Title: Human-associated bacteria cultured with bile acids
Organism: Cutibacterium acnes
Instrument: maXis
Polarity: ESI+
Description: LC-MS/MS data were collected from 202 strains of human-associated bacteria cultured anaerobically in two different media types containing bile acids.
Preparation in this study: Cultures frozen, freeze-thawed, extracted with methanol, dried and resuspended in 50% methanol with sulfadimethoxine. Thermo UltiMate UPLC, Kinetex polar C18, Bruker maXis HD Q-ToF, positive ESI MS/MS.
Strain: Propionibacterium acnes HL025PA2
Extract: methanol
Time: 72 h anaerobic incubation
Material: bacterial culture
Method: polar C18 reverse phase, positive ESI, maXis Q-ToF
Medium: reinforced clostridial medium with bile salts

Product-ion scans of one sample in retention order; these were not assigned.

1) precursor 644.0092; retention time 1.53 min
[171.0729, 34%]
[229.1207, 25%]
[244.1667, 27%]
[254.1559, 29%]
[370.9749, 34%]
[457.2128, 60%]
[642.2388, 29%]
[642.2841, 34%]
[642.3236, 40%]
[644.0023, 100%]

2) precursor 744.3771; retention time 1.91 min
[215.1392, 34%]
[324.1967, 31%]
[430.2182, 29%]
[458.2091, 28%]
[476.2133, 60%]
[660.3404, 44%]
[672.3298, 31%]
[690.3505, 100%]
[691.3410, 42%]
[744.3824, 56%]

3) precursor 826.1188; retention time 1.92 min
[146.0610, 1%]
[188.0706, 28%]
[189.0732, 4%]
[205.0967, 13%]
[206.1002, 1%]
[622.0281, 100%]
[623.0319, 12%]
[624.0464, 3%]
[644.0077, 2%]

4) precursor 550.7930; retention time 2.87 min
[136.0761, 21%]
[183.1492, 15%]
[213.0874, 13%]
[217.1342, 12%]
[230.1140, 100%]
[231.1182, 12%]
[235.1444, 17%]
[245.1297, 14%]
[337.2243, 31%]
[365.2188, 25%]

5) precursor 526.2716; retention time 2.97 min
[155.0805, 19%]
[183.1496, 17%]
[217.1324, 18%]
[229.1559, 100%]
[230.1574, 17%]
[245.1279, 36%]
[343.1654, 22%]
[371.1611, 18%]
[389.1700, 17%]
[399.2072, 25%]

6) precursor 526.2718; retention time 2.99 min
[155.0829, 20%]
[217.1330, 18%]
[229.1551, 100%]
[245.1284, 21%]
[341.1489, 19%]
[343.1645, 22%]
[371.1597, 21%]
[383.2307, 14%]
[389.1762, 20%]
[399.2009, 38%]

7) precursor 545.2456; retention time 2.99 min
[86.0954, 76%]
[229.1520, 43%]
[263.1393, 100%]
[360.1943, 74%]
[407.6762, 58%]
[447.1824, 78%]
[452.6759, 43%]
[461.6868, 49%]
[464.2216, 41%]
[503.2247, 53%]

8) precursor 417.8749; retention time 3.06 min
[84.0471, 50%]
[86.0969, 100%]
[119.0496, 55%]
[185.1629, 53%]
[229.1279, 58%]
[313.1466, 43%]
[336.1429, 50%]
[392.1886, 95%]
[394.6983, 54%]
[398.1696, 49%]

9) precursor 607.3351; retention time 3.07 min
[136.0757, 11%]
[183.1522, 9%]
[185.1649, 10%]
[213.0865, 14%]
[213.1584, 17%]
[230.1138, 100%]
[231.1171, 9%]
[337.2239, 27%]
[365.2205, 20%]
[594.3237, 12%]

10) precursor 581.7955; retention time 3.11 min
[171.1506, 66%]
[410.6980, 26%]
[433.1892, 26%]
[509.2633, 23%]
[523.7503, 30%]
[532.2582, 100%]
[532.7626, 46%]
[533.2559, 19%]
[573.2778, 28%]
[581.7976, 76%]

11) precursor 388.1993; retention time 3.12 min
[120.0822, 24%]
[171.1489, 100%]
[197.1314, 27%]
[297.1413, 41%]
[311.1399, 27%]
[320.1448, 27%]
[360.1582, 39%]
[361.6639, 27%]
[368.6678, 54%]
[384.6642, 21%]

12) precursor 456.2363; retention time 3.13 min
[86.0952, 12%]
[91.0548, 6%]
[116.0719, 5%]
[136.0750, 100%]
[137.0805, 10%]
[229.1539, 11%]
[235.1452, 22%]
[292.1325, 21%]
[383.2277, 6%]
[439.1962, 6%]

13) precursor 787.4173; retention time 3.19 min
[195.0797, 21%]
[230.1147, 87%]
[231.1151, 14%]
[245.1109, 100%]
[326.1654, 14%]
[331.1609, 62%]
[395.2650, 16%]
[397.2503, 15%]
[498.2932, 19%]
[725.4171, 20%]

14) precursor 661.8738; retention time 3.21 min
[86.0949, 21%]
[245.1141, 100%]
[298.1776, 20%]
[342.1798, 13%]
[355.1604, 9%]
[397.2474, 11%]
[496.3179, 24%]
[555.3247, 9%]
[583.3226, 43%]
[584.3332, 14%]

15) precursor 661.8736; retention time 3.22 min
[86.0954, 18%]
[245.1141, 100%]
[246.1167, 15%]
[298.1758, 10%]
[342.1801, 12%]
[355.1600, 6%]
[369.2466, 7%]
[397.2443, 7%]
[496.3097, 11%]
[583.3236, 12%]

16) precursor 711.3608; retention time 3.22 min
[189.0884, 22%]
[229.1540, 19%]
[323.1688, 26%]
[331.1601, 20%]
[428.2163, 100%]
[429.2178, 40%]
[600.3364, 31%]
[645.3547, 19%]
[673.3293, 22%]
[698.3888, 25%]

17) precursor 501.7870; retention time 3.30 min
[86.0973, 32%]
[137.0773, 22%]
[155.0839, 41%]
[185.1667, 83%]
[186.1684, 27%]
[229.1555, 100%]
[230.1568, 24%]
[245.1289, 40%]
[286.1798, 39%]
[383.2268, 44%]

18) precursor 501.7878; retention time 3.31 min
[86.0970, 20%]
[136.0786, 19%]
[155.0833, 16%]
[185.1633, 36%]
[213.1591, 21%]
[217.1333, 24%]
[229.1567, 100%]
[245.1301, 30%]
[286.1754, 19%]
[383.2317, 34%]

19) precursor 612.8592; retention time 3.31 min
[171.1503, 58%]
[189.0887, 44%]
[199.1055, 30%]
[199.1422, 93%]
[227.1017, 48%]
[229.1142, 27%]
[245.1195, 49%]
[342.1802, 32%]
[344.1824, 100%]
[455.2673, 37%]

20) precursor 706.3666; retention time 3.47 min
[86.0960, 25%]
[230.1167, 100%]
[383.2284, 32%]
[411.2244, 37%]
[574.2877, 17%]
[575.2745, 16%]
[594.3234, 23%]
[622.0297, 16%]
[644.0145, 28%]
[704.3697, 19%]

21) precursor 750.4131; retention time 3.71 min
[90.9759, 15%]
[101.0720, 15%]
[120.0785, 17%]
[228.1378, 17%]
[245.1125, 100%]
[270.1467, 16%]
[621.3411, 16%]
[638.3452, 17%]
[639.3504, 20%]
[682.3953, 28%]

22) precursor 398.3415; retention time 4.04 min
[82.9817, 7%]
[84.9557, 5%]
[113.9636, 9%]
[115.9614, 7%]
[133.9693, 11%]
[190.9248, 7%]
[216.9176, 6%]
[286.9029, 5%]
[357.0811, 6%]
[398.3434, 100%]

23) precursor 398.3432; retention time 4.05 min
[99.9862, 6%]
[115.9588, 15%]
[129.9970, 7%]
[145.0480, 6%]
[265.8921, 7%]
[281.9419, 7%]
[288.9718, 6%]
[304.9225, 6%]
[318.1696, 6%]
[398.3421, 100%]

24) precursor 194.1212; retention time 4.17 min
[98.0586, 12%]
[105.0713, 11%]
[107.0510, 52%]
[134.9268, 7%]
[135.0434, 100%]
[136.0451, 8%]
[140.0019, 7%]
[148.0406, 7%]
[148.1118, 11%]
[174.0238, 10%]

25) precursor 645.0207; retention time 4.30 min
[160.0087, 89%]
[231.1105, 89%]
[243.1205, 98%]
[256.9057, 80%]
[270.1345, 82%]
[293.0174, 91%]
[360.1957, 100%]
[424.8813, 96%]
[446.7153, 84%]
[470.1531, 84%]

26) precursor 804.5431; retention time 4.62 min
[136.9253, 19%]
[140.0701, 18%]
[148.9383, 12%]
[184.9343, 16%]
[527.3106, 12%]
[573.0361, 12%]
[657.3318, 16%]
[730.8692, 13%]
[802.9440, 13%]
[804.5383, 100%]

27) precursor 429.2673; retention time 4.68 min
[177.0052, 8%]
[189.1621, 9%]
[219.0625, 10%]
[246.8722, 9%]
[271.2311, 9%]
[299.0838, 10%]
[331.9522, 8%]
[377.1862, 9%]
[411.2444, 13%]
[429.2624, 100%]

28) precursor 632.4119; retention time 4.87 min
[337.2546, 4%]
[355.2634, 100%]
[356.2672, 22%]
[373.2746, 21%]
[374.2778, 7%]
[431.2774, 9%]
[447.2416, 13%]
[465.2524, 21%]
[466.2573, 5%]
[483.2642, 5%]

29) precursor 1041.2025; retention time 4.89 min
[355.2643, 37%]
[373.2740, 57%]
[374.2760, 17%]
[623.4078, 17%]
[632.4119, 100%]
[632.9130, 86%]
[633.4163, 39%]
[817.5815, 26%]
[855.5277, 68%]
[856.5345, 35%]

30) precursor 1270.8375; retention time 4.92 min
[432.2779, 2%]
[453.2591, 18%]
[454.2615, 9%]
[842.5305, 2%]
[843.5565, 4%]
[861.5472, 100%]
[862.5424, 41%]
[863.5635, 17%]
[864.5522, 3%]
[880.5565, 4%]

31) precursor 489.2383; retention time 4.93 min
[80.9468, 27%]
[429.2324, 14%]
[430.2440, 11%]
[431.2759, 25%]
[433.2492, 12%]
[447.2421, 42%]
[453.2595, 37%]
[454.2738, 11%]
[465.2553, 100%]
[483.2646, 18%]

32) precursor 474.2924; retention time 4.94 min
[337.2532, 11%]
[355.2656, 90%]
[431.2762, 100%]
[432.2785, 38%]
[437.2445, 15%]
[447.2447, 17%]
[448.2421, 26%]
[449.2907, 11%]
[465.2505, 65%]
[466.2585, 17%]

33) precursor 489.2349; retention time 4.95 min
[80.9471, 22%]
[185.1285, 11%]
[411.2214, 16%]
[429.2315, 23%]
[431.2794, 25%]
[433.2418, 22%]
[447.2406, 75%]
[465.2538, 100%]
[466.2621, 23%]
[483.2662, 20%]

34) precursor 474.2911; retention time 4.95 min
[245.1532, 7%]
[355.2634, 100%]
[356.2679, 17%]
[428.2187, 8%]
[431.2771, 71%]
[432.2813, 29%]
[447.2404, 39%]
[449.2809, 9%]
[465.2559, 26%]
[466.2630, 12%]

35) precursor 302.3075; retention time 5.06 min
[84.9602, 75%]
[160.1093, 98%]
[204.8970, 96%]
[204.9738, 100%]
[224.9405, 92%]
[243.0540, 83%]
[256.8935, 79%]
[266.9168, 98%]
[275.8659, 77%]
[287.1137, 94%]

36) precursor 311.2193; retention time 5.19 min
[96.9389, 8%]
[132.9035, 9%]
[156.0751, 11%]
[160.8414, 9%]
[165.0345, 11%]
[198.2200, 9%]
[230.8885, 11%]
[271.0937, 9%]
[293.0385, 10%]
[311.2215, 100%]

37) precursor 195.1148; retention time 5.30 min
[107.0483, 58%]
[109.0427, 9%]
[117.9349, 9%]
[124.1138, 8%]
[125.0342, 10%]
[129.9454, 8%]
[134.0628, 8%]
[135.0440, 100%]
[135.1179, 8%]
[136.0515, 9%]

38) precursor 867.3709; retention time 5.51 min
[310.9173, 3%]
[356.8865, 3%]
[388.8653, 3%]
[453.1201, 5%]
[453.1674, 100%]
[454.1691, 27%]
[455.1675, 17%]
[456.1764, 3%]
[568.3121, 3%]
[614.7703, 3%]

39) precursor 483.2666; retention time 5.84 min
[140.9607, 13%]
[146.9949, 9%]
[149.0103, 12%]
[215.1802, 14%]
[243.0659, 10%]
[251.9067, 10%]
[283.0711, 13%]
[293.1731, 13%]
[437.2603, 100%]
[438.2689, 38%]

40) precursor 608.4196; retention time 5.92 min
[215.1804, 4%]
[339.2683, 5%]
[357.2792, 100%]
[358.2827, 24%]
[412.2705, 6%]
[431.2492, 19%]
[449.2578, 22%]
[450.2595, 6%]
[467.2690, 19%]
[468.2719, 4%]

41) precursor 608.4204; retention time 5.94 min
[221.1559, 4%]
[339.2694, 5%]
[357.2796, 100%]
[358.2851, 22%]
[412.2744, 5%]
[431.2486, 16%]
[432.2511, 5%]
[449.2601, 22%]
[450.2573, 7%]
[467.2686, 14%]

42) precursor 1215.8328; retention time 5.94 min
[431.2538, 7%]
[432.2613, 2%]
[437.2639, 6%]
[823.5402, 100%]
[824.5430, 50%]
[825.5464, 16%]
[826.5513, 3%]
[827.5414, 2%]
[829.5532, 14%]
[830.5552, 3%]

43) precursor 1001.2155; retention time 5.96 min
[357.2765, 12%]
[358.2837, 6%]
[599.4135, 5%]
[599.9208, 4%]
[608.4205, 100%]
[608.9235, 79%]
[609.4200, 24%]
[609.9231, 7%]
[823.5451, 8%]
[824.5414, 4%]

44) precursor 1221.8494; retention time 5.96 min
[437.2656, 89%]
[438.2665, 18%]
[439.2713, 5%]
[823.5374, 7%]
[824.5377, 20%]
[825.5444, 16%]
[827.5372, 5%]
[829.5560, 100%]
[830.5620, 53%]
[831.5644, 11%]

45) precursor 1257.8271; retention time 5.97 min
[415.2806, 4%]
[473.2417, 100%]
[474.2426, 30%]
[475.2388, 32%]
[476.2396, 5%]
[830.5568, 2%]
[865.5392, 10%]
[866.5414, 6%]
[867.5379, 4%]
[868.5228, 2%]

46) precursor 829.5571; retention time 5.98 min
[358.2876, 3%]
[415.2825, 8%]
[437.1935, 14%]
[437.2632, 100%]
[438.1968, 9%]
[438.2701, 22%]
[455.2692, 5%]
[757.5124, 5%]
[758.5146, 4%]
[829.5588, 11%]

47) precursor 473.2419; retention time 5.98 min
[80.9472, 52%]
[363.0292, 16%]
[413.2376, 28%]
[415.2802, 69%]
[416.2885, 14%]
[431.2489, 100%]
[432.2655, 16%]
[437.2654, 24%]
[449.2536, 71%]
[467.2747, 27%]

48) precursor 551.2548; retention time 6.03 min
[158.0834, 8%]
[200.9538, 9%]
[230.1120, 9%]
[284.9268, 8%]
[413.2502, 7%]
[415.2873, 20%]
[437.2644, 100%]
[438.2698, 34%]
[505.2368, 11%]
[507.2789, 9%]

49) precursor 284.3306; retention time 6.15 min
[115.0732, 7%]
[119.0850, 6%]
[155.0812, 9%]
[158.1065, 9%]
[187.2236, 7%]
[193.1365, 6%]
[196.9457, 7%]
[248.1168, 7%]
[279.0938, 10%]
[284.3342, 100%]

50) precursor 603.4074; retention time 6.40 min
[187.9118, 13%]
[200.9536, 13%]
[243.1606, 10%]
[262.9232, 22%]
[343.1591, 10%]
[349.1719, 10%]
[358.0963, 9%]
[600.4113, 12%]
[601.4224, 9%]
[603.4062, 100%]

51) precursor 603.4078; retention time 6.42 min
[142.9593, 6%]
[200.9457, 7%]
[210.1463, 7%]
[228.0316, 6%]
[263.1344, 6%]
[264.9221, 6%]
[309.1668, 6%]
[369.0098, 6%]
[542.3824, 8%]
[603.4094, 100%]

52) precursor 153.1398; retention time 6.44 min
[92.0524, 9%]
[97.0838, 6%]
[98.0822, 7%]
[102.9487, 7%]
[110.0703, 7%]
[111.0963, 10%]
[134.0961, 4%]
[153.1399, 100%]

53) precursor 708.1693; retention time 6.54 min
[138.0994, 21%]
[156.1828, 28%]
[182.9552, 27%]
[200.9510, 36%]
[296.9844, 29%]
[439.7798, 22%]
[450.1917, 22%]
[503.0222, 26%]
[577.9960, 32%]
[708.1750, 100%]

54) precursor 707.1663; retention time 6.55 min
[90.9757, 17%]
[138.0515, 11%]
[184.8882, 10%]
[209.0782, 10%]
[225.0741, 14%]
[242.8436, 10%]
[350.9566, 11%]
[426.7473, 13%]
[545.1033, 10%]
[707.1696, 100%]

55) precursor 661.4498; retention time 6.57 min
[90.9832, 4%]
[158.9627, 3%]
[262.1891, 3%]
[319.8913, 4%]
[320.8728, 10%]
[358.8487, 4%]
[389.8657, 4%]
[479.2032, 3%]
[630.1007, 4%]
[661.4471, 100%]

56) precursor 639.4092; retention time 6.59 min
[99.0803, 4%]
[157.1259, 6%]
[174.0297, 5%]
[182.0495, 5%]
[218.0775, 4%]
[336.8935, 5%]
[369.1256, 7%]
[437.1898, 6%]
[636.4673, 5%]
[639.4090, 100%]

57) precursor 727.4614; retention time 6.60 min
[285.9333, 8%]
[320.8668, 14%]
[348.1921, 6%]
[388.8649, 8%]
[389.8536, 8%]
[404.9255, 9%]
[441.1716, 7%]
[488.8918, 7%]
[585.9955, 10%]
[727.4650, 100%]

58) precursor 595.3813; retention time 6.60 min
[184.8854, 6%]
[195.1098, 5%]
[197.0907, 6%]
[200.9528, 7%]
[252.8789, 18%]
[262.8738, 5%]
[320.8627, 9%]
[346.7872, 6%]
[593.3368, 5%]
[595.3842, 100%]

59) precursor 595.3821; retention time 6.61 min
[184.8873, 11%]
[252.8787, 7%]
[312.3263, 5%]
[320.8594, 6%]
[331.1926, 5%]
[346.7951, 3%]
[509.2640, 4%]
[562.8765, 4%]
[592.3445, 8%]
[595.3817, 100%]

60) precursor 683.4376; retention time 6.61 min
[185.8902, 12%]
[226.9492, 18%]
[327.1445, 12%]
[348.7883, 12%]
[355.0757, 18%]
[359.0291, 12%]
[409.1378, 11%]
[487.2962, 10%]
[602.8041, 10%]
[683.4294, 100%]
